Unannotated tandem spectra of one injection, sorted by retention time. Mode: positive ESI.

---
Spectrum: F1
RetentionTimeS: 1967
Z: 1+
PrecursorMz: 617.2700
mz: [239.1610,240.1818,241.1884,279.2257,341.3500,342.0959,342.9752,344.0133,561.3323,598.4788,599.6055,600.2665]
rel_int: [14.1,18.0,20.6,3.2,8.6,7.8,7.2,3.4,5.9,5.5,27.9,100.0]

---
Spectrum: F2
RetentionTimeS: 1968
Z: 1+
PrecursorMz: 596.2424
mz: [221.1731,227.1493,239.1726,270.2502,298.2301,311.2639,312.2199,337.2592,339.9467,453.3664,455.4201,539.3305,540.3586,577.8077,578.5469,579.4587]
rel_int: [4.1,14.0,100.0,3.5,4.0,11.9,4.6,4.5,63.1,3.6,3.5,10.3,17.6,12.5,18.6,12.5]

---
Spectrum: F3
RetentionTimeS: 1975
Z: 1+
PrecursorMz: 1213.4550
mz: [386.2347,403.2704,415.1769,650.4374,678.7504,689.9316,724.6957,745.4955,756.7761,779.5206,789.5229,793.3716,846.7129,863.2101,897.8602,901.5852,914.5358,915.7634,953.7051,955.4130,957.6576,969.8378,970.8817,971.6752,1027.9795,1028.7048,1139.5524,1140.7814,1151.8296,1154.0972,1171.6920,1177.7590,1192.7777,1194.9938,1195.9122,1197.0852]
rel_int: [21.3,14.1,12.2,15.7,20.7,15.7,25.8,17.9,19.3,10.8,10.8,11.9,14.5,13.2,13.2,11.6,27.7,15.9,11.2,14.8,11.7,16.7,18.8,12.7,35.1,12.0,27.7,14.6,17.5,13.3,13.6,37.7,12.9,36.8,100.0,29.8]

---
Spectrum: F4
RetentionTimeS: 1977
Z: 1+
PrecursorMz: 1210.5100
mz: [259.3086,366.3761,520.6025,521.7633,536.4242,599.2961,615.1327,646.6227,683.6111,690.4023,693.6423,801.2735,803.5059,844.7592,845.6654,857.4122,860.6445,879.5941,899.7350,913.6308,956.7672,969.5734,994.4708,1007.6719,1023.5606,1025.6893,1047.9209,1107.7966,1119.1361,1127.6237,1154.9714,1161.9406,1185.3616,1192.0219,1193.0577,1201.5457]
rel_int: [15.1,26.5,34.1,29.2,15.9,13.3,15.8,15.7,29.2,33.2,12.8,18.8,19.9,100.0,30.2,29.1,17.7,16.3,27.0,60.9,15.0,39.5,21.6,26.0,18.3,16.8,34.2,13.0,16.9,13.4,18.9,14.8,22.9,28.0,51.7,62.3]

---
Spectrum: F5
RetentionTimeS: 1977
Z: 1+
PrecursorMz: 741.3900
mz: [95.0853,97.1013,109.1005,121.1008,135.1159,155.0096,184.0725,185.0763,211.0355]
rel_int: [6.5,3.8,3.6,3.9,4.5,27.9,100.0,18.8,14.3]

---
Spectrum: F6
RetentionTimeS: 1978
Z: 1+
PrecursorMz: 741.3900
mz: [183.9951,365.2576,378.2292,599.5190,600.5181,604.7173,617.4753,678.2717,681.5327,682.4882,722.8767,723.7208,724.3776]
rel_int: [11.8,4.7,4.5,4.0,47.1,3.1,4.6,9.5,3.2,10.7,5.8,20.3,100.0]

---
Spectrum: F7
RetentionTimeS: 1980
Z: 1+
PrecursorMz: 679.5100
mz: [184.0332,184.9904,567.3606,623.4172,661.5002]
rel_int: [65.1,12.6,12.0,100.0,5.5]

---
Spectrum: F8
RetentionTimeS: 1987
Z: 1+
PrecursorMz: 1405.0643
mz: [701.5975,703.9010,704.5555,705.3531,718.6301,884.7042,887.6102]
rel_int: [61.2,3.3,67.3,4.4,7.3,3.0,100.0]

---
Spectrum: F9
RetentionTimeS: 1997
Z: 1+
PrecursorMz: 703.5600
mz: [184.0166,185.0097,185.9952,685.6216]
rel_int: [100.0,29.7,12.0,18.0]

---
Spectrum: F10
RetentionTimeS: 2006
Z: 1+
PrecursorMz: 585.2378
mz: [211.1629,340.0156,473.2777,529.3572,568.0605]
rel_int: [10.7,6.3,8.3,100.0,49.0]

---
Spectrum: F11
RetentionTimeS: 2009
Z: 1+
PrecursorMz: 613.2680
mz: [239.1864,339.9870,595.4287,596.2472]
rel_int: [49.5,20.1,10.1,100.0]

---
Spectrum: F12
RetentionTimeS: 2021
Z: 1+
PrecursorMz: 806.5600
mz: [183.9837,184.9772,185.9810,605.5405,606.5661,607.5583,621.5490,665.5186,747.5060,788.4922]
rel_int: [100.0,15.2,4.8,5.1,8.3,45.8,9.1,11.6,4.3,12.7]

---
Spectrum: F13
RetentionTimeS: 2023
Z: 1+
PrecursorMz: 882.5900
mz: [184.0045,184.9822,186.0122,282.9850,556.6547,557.6620,558.6021,600.5884,621.6675,622.5431,683.6104,795.5743,864.5939,865.5279]
rel_int: [100.0,25.3,8.4,5.5,3.9,5.8,8.4,3.3,5.4,17.0,4.5,8.2,22.5,3.5]

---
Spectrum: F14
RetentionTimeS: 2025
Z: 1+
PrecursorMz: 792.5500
mz: [184.0079,605.5850,606.5947,607.5756,608.2958,651.5344,774.5000]
rel_int: [44.2,13.4,18.1,100.0,3.2,4.1,5.0]

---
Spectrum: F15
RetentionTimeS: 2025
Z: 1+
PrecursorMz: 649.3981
mz: [175.1110,184.0725,191.1422,251.0457,275.0453,307.1080,331.1080,363.1701,383.1383,387.1700,425.1486,439.2014,480.2365,481.2109,495.2634,536.2982,537.2731,592.3585,593.3341]
rel_int: [17.5,5.3,9.4,7.7,3.2,38.4,45.8,57.9,3.9,100.0,6.9,21.2,6.3,41.8,36.6,11.3,73.1,4.4,7.6]

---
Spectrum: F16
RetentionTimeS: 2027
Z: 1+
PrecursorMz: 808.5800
mz: [183.9923,185.0064,482.3536,537.4268,621.4962,623.4834,649.4493,650.4290,666.5366,667.5346,678.4553,790.5851,791.4815]
rel_int: [100.0,4.0,25.4,6.4,5.3,5.5,8.6,15.5,3.3,10.8,4.4,87.7,4.7]

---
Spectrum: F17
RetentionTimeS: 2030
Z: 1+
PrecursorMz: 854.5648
mz: [184.0137,655.5635,669.6548,794.5477,795.4915,835.6978,836.6603,837.5804]
rel_int: [100.0,69.8,8.5,16.0,8.2,3.6,20.2,4.1]

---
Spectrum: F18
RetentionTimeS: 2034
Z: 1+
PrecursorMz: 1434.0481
mz: [704.5438,718.5586,730.5579,744.5571,887.6189,913.6992,1375.0959]
rel_int: [100.0,12.3,99.2,12.0,5.1,6.9,4.2]

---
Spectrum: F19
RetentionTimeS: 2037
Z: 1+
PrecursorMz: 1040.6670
mz: [536.4943,554.5308,698.7036,860.7311,878.6815,1022.6711,1023.4621]
rel_int: [16.2,5.7,7.4,17.7,7.1,100.0,5.6]

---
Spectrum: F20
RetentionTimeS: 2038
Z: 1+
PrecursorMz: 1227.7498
mz: [366.1954,520.5211,528.2853,538.6533,690.3553,693.3124,732.4831,750.5608,752.6783,753.6962,804.4642,844.6007,862.6743,899.6997,900.7072,912.0760,916.6487,930.5544,968.4296,985.0626,986.4940,1006.7622,1024.6536,1041.7745,1042.6538,1062.6764,1065.6942,1097.6212,1098.6741,1136.9103,1154.6261,1164.8579,1192.1185,1192.8130,1209.7823,1210.9017]
rel_int: [16.0,19.2,7.5,5.6,9.3,8.3,10.3,8.3,10.9,10.0,5.7,35.3,19.7,7.6,20.8,8.2,6.8,6.2,12.0,7.3,38.9,49.1,48.7,6.7,35.1,7.3,7.8,8.3,34.8,10.9,43.8,15.9,8.5,5.7,100.0,21.0]

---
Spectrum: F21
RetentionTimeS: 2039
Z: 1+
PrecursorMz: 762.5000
mz: [184.0116,577.5496,621.5118,622.2657]
rel_int: [12.1,11.7,100.0,4.2]

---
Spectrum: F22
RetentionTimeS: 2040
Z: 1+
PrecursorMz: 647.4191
mz: [479.2330,535.2950,591.3575,647.4202]
rel_int: [11.3,74.9,100.0,65.2]

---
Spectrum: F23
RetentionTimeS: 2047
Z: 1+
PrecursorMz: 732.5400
mz: [184.0115,185.0170,186.0154]
rel_int: [100.0,28.1,11.2]

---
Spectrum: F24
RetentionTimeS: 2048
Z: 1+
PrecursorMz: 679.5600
mz: [124.9994,184.0726,185.0762,186.0769,493.2484,549.3101]
rel_int: [3.4,100.0,21.7,6.3,7.6,10.0]

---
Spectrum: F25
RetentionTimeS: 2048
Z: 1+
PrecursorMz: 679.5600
mz: [184.0319,185.0086,185.9948,567.3168,595.4105,605.3886,607.4153,623.3961,661.4507,662.2721]
rel_int: [100.0,26.0,8.3,8.4,35.7,8.8,8.0,67.7,95.8,4.4]

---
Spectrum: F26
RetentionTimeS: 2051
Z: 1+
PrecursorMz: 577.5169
mz: [237.1684,239.1625,247.1952,265.2163,298.2891,321.2354,465.2685,503.4570,521.3322,559.4343,577.5209]
rel_int: [4.8,18.1,6.4,34.9,3.5,11.3,8.7,8.0,100.0,5.7,75.5]

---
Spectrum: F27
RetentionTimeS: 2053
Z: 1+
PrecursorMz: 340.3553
mz: [83.1113,95.1341,97.0615,109.0320,111.0317,121.0766,123.0803,125.0817,135.0475,137.0776,149.1725,151.1683,163.0870,177.1616,199.1745,213.1530,241.2329,242.2907,247.2049,248.2603,265.2237,266.2618,269.2396,270.2026,283.2328,284.2156,304.2723,305.2622,321.3409,322.2835,323.2871]
rel_int: [4.4,9.0,8.6,7.9,5.7,7.0,4.3,3.0,6.7,3.9,8.2,3.2,3.7,5.1,3.5,4.1,3.6,3.4,18.1,6.5,26.8,9.6,5.2,3.3,8.3,18.6,49.8,13.1,7.6,100.0,30.3]

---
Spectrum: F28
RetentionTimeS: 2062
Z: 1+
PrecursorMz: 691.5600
mz: [184.0174,185.0117,186.0240,673.5859]
rel_int: [100.0,33.1,13.9,20.9]

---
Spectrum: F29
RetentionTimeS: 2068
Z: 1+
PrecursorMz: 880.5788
mz: [184.0078,538.5706,556.5396,579.5831,621.6634,681.6667,695.6328,697.6083,718.6238,793.4690,806.7166,820.4419,821.5667,862.5603,863.6786]
rel_int: [76.6,7.0,100.0,4.7,3.3,5.6,3.4,5.4,10.8,8.2,3.4,3.5,25.5,16.4,4.2]

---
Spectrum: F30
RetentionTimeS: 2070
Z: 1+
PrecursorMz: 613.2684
mz: [239.1904,327.3344,339.9716,557.3724,596.1810]
rel_int: [39.6,5.1,15.0,7.2,100.0]

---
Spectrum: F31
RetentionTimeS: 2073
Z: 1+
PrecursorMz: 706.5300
mz: [184.0286,185.0233,186.0247,688.5577]
rel_int: [100.0,25.7,10.9,3.4]

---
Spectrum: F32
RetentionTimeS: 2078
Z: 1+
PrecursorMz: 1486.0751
mz: [704.6428,705.5516,706.5464,730.5830,744.6509,756.5803,770.6322,780.5896,781.6300,782.7645,913.7025,939.7651,1427.0961]
rel_int: [3.5,4.2,3.7,100.0,16.1,99.0,12.6,3.6,4.2,4.7,5.5,4.7,6.5]

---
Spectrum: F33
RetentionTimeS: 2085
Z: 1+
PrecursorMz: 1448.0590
mz: [691.7214,692.5340,693.4065,706.5504,718.5196,730.5182,732.7054,744.5425,756.5549,757.5897,770.5425,875.7073,939.7126,941.7977,1389.0792]
rel_int: [4.0,81.6,3.1,13.8,19.4,24.3,3.1,3.1,100.0,3.1,16.9,5.0,6.6,3.7,5.5]

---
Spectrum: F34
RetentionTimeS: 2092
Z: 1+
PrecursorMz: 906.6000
mz: [184.0878,283.0337,286.9547,301.0216,463.5548,520.5211,522.1959,586.4611,592.6420,602.0804,604.9102,606.6575,645.6749,646.6134,648.6896,650.6329,656.5240,664.9561,666.6138,707.6417,721.5356,722.7722,723.5922,725.6083,765.0463,783.9026,819.5965,846.7123,847.5590,848.4066,863.7742,870.5491,877.6938,888.8279,889.7976,898.5928]
rel_int: [10.0,12.5,6.7,6.8,6.1,7.6,8.5,7.9,8.5,6.7,7.3,12.9,23.2,71.8,5.3,6.0,11.8,6.0,5.3,11.0,11.1,6.0,7.2,7.0,5.6,5.4,6.6,23.1,91.6,13.0,14.7,7.9,7.2,100.0,24.6,9.8]

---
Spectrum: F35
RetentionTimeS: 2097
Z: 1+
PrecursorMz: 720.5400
mz: [184.0568,185.0356,186.0240,359.2510,362.2492,702.5634]
rel_int: [100.0,24.7,8.4,4.7,14.6,8.2]

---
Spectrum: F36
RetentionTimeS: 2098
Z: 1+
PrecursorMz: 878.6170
mz: [109.1002,146.9809,184.0725,579.5233,673.5040,695.4968]
rel_int: [3.4,21.3,100.0,3.4,3.2,32.6]

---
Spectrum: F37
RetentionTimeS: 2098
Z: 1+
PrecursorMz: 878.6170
mz: [184.0892,536.4752,554.5953,577.5422,578.6464,579.6115,605.5903,695.6011,698.5826,819.5407,820.6381,860.6317,861.6981]
rel_int: [4.5,22.0,4.4,10.9,3.8,12.7,13.3,23.6,4.7,100.0,5.9,83.4,3.9]

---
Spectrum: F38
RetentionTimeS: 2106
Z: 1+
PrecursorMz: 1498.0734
mz: [692.5383,718.5676,732.5681,780.5835,794.6786,806.6637,901.6477,963.6570,1439.0386]
rel_int: [4.2,80.7,10.3,100.0,13.7,7.9,5.0,4.9,5.9]

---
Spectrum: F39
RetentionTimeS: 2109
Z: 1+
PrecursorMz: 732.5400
mz: [184.0058,184.9973,185.9937]
rel_int: [100.0,26.9,10.6]

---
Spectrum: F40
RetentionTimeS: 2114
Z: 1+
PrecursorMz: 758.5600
mz: [184.0034,185.0115,186.0117]
rel_int: [100.0,27.2,10.2]

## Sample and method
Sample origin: Homo sapiens
Acquired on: LTQ Orbitrap Velos
Study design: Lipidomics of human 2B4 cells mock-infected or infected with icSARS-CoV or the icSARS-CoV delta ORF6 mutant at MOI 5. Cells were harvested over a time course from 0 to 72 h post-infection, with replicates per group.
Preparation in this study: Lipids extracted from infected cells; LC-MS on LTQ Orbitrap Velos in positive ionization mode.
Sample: method: lipidomics, positive ionization, LTQ Orbitrap Velos; material: cells; time: 24 h post-infection; dose: MOI 5; strain: 2B4; treatment: mock infection
Title: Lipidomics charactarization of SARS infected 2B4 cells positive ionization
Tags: proteomics
